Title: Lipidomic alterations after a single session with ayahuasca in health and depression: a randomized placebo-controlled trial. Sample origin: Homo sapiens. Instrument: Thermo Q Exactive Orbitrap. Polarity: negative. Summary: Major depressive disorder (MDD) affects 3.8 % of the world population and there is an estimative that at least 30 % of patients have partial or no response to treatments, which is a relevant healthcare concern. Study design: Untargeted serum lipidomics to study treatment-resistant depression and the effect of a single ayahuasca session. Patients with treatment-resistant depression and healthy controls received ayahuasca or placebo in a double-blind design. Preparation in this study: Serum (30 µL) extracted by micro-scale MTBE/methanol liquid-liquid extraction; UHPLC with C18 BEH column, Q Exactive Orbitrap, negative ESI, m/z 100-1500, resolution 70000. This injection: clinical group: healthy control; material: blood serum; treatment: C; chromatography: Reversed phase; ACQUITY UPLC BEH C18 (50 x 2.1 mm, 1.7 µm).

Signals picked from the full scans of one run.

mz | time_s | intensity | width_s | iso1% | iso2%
408.879 | 138 | 1.5e5 | 9 | - | -
118.041 | 138 | 9.5e4 | 88 | - | -
270.935 | 139 | 2.1e5 | 9 | - | -
238.994 | 139 | 1.7e5 | 9 | - | -
146.960 | 139 | 1.6e5 | 14 | - | -
430.861 | 139 | 1.3e5 | 9 | - | -
141.063 | 142 | 1.4e5 | 11 | - | -
125.900 | 143 | 8.4e4 | 13 | - | -
163.040 | 144 | 1.0e5 | 35 | - | -
307.122 | 144 | 9.5e4 | 5 | - | -
274.972 | 146 | 4.9e5 | 91 | - | -
335.220 | 146 | 1.1e5 | 7 | - | -
141.061 | 148 | 1.7e5 | 18 | - | -
474.854 | 149 | 2.1e5 | 75 | - | -
332.884 | 149 | 1.8e5 | 73 | - | -
139.007 | 149 | 1.3e5 | 8 | - | -
144.028 | 150 | 1.2e5 | 35 | - | -
141.011 | 153 | 3.1e5 | 25 | - | -
146.960 | 153 | 1.5e5 | 24 | - | -
125.900 | 153 | 1.0e5 | 20 | - | -
172.950 | 153 | 9.9e4 | 15 | - | -
352.948 | 154 | 1.6e5 | 75 | - | -
140.972 | 154 | 1.6e5 | 7 | - | -
543.284 | 156 | 1.0e5 | 38 | - | -
290.883 | 157 | 1.0e5 | 44 | - | -
385.236 | 157 | 9.8e4 | 5 | - | -
537.347 | 157 | 9.5e4 | 21 | - | -
117.019 | 157 | 8.4e4 | 62 | - | -
255.124 | 160 | 9.0e4 | 30 | - | -
276.968 | 160 | 8.4e4 | 33 | - | -
434.861 | 160 | 5.1e5 | 81 | - | -
172.966 | 160 | 1.1e5 | 60 | - | -
131.071 | 161 | 9.8e4 | 74 | - | -
221.067 | 163 | 1.0e5 | 9 | - | -
172.950 | 163 | 9.2e4 | 7 | - | -
136.936 | 163 | 9.0e4 | 91 | - | -
534.820 | 164 | 1.4e5 | 31 | - | -
412.824 | 165 | 1.1e5 | 58 | - | -
205.160 | 166 | 3.5e5 | 5 | - | -
435.861 | 166 | 1.6e5 | 56 | - | -
146.960 | 166 | 1.6e5 | 13 | - | -
172.950 | 166 | 1.1e5 | 59 | - | -
173.045 | 166 | 9.3e4 | 35 | - | -
376.891 | 167 | 1.4e5 | 72 | - | -
508.813 | 168 | 1.7e5 | 51 | - | -
146.960 | 169 | 1.5e5 | 13 | - | -
334.993 | 169 | 1.2e5 | 52 | - | -
125.900 | 171 | 9.1e4 | 16 | - | -
430.835 | 172 | 2.6e5 | 64 | - | -
628.746 | 172 | 9.0e4 | 77 | - | -
371.868 | 172 | 2.9e5 | 70 | - | -
375.894 | 172 | 2.1e5 | 86 | - | -
141.061 | 172 | 1.5e5 | 12 | - | -
129.019 | 173 | 1.2e5 | 47 | - | -
311.902 | 174 | 4.8e5 | 143 | - | -
467.311 | 174 | 2.5e5 | 7 | - | -
572.805 | 174 | 1.8e5 | 65 | - | -
550.769 | 174 | 8.8e4 | 69 | - | -
141.011 | 175 | 3.3e5 | 20 | - | -
294.888 | 175 | 3.2e5 | 80 | - | -
146.960 | 175 | 1.7e5 | 12 | - | -
140.972 | 175 | 1.6e5 | 27 | - | -
436.858 | 175 | 1.0e5 | 64 | - | -
141.063 | 176 | 9.3e4 | 9 | - | -
312.899 | 177 | 3.3e5 | 140 | - | -
372.865 | 177 | 2.4e5 | 47 | - | -
448.846 | 177 | 1.2e5 | 56 | - | -
234.929 | 177 | 1.4e5 | 74 | - | -
293.945 | 177 | 1.3e5 | 24 | - | -
142.910 | 177 | 9.3e4 | 112 | - | -
127.076 | 177 | 8.5e4 | 36 | - | -
293.891 | 178 | 4.5e5 | 143 | - | -
157.050 | 178 | 9.7e4 | 110 | - | -
186.114 | 178 | 9.4e4 | 72 | - | -
410.162 | 178 | 8.7e4 | 70 | - | -
141.011 | 179 | 2.9e5 | 10 | - | -
365.888 | 179 | 1.9e5 | 103 | - | -
494.828 | 179 | 1.3e5 | 41 | - | -
452.873 | 179 | 9.5e4 | 32 | - | -
165.019 | 179 | 9.2e4 | 46 | - | -
313.165 | 179 | 9.2e4 | 31 | - | -
172.966 | 180 | 1.0e5 | 16 | - | -
140.974 | 182 | 1.2e5 | 6 | - | -
235.921 | 182 | 8.6e4 | 69 | - | -
146.960 | 183 | 1.5e5 | 17 | - | -
329.249 | 183 | 1.8e5 | 9 | - | -
524.278 | 183 | 9.0e4 | 5 | - | -
393.904 | 186 | 2.2e5 | 151 | - | -
352.857 | 186 | 9.6e4 | 74 | - | -
392.906 | 186 | 4.0e5 | 164 | - | -
278.001 | 186 | 3.3e5 | 157 | - | -
376.944 | 186 | 8.5e4 | 54 | - | -
141.011 | 187 | 3.0e5 | 22 | - | -
125.900 | 188 | 1.0e5 | 15 | - | -
294.943 | 188 | 9.6e4 | 68 | - | -
387.202 | 188 | 8.7e4 | 5 | - | -
315.927 | 188 | 5.1e5 | 172 | - | -
337.143 | 188 | 2.1e5 | 6 | - | -
265.148 | 188 | 1.2e5 | 9 | - | -
339.139 | 188 | 1.1e5 | 4 | - | -
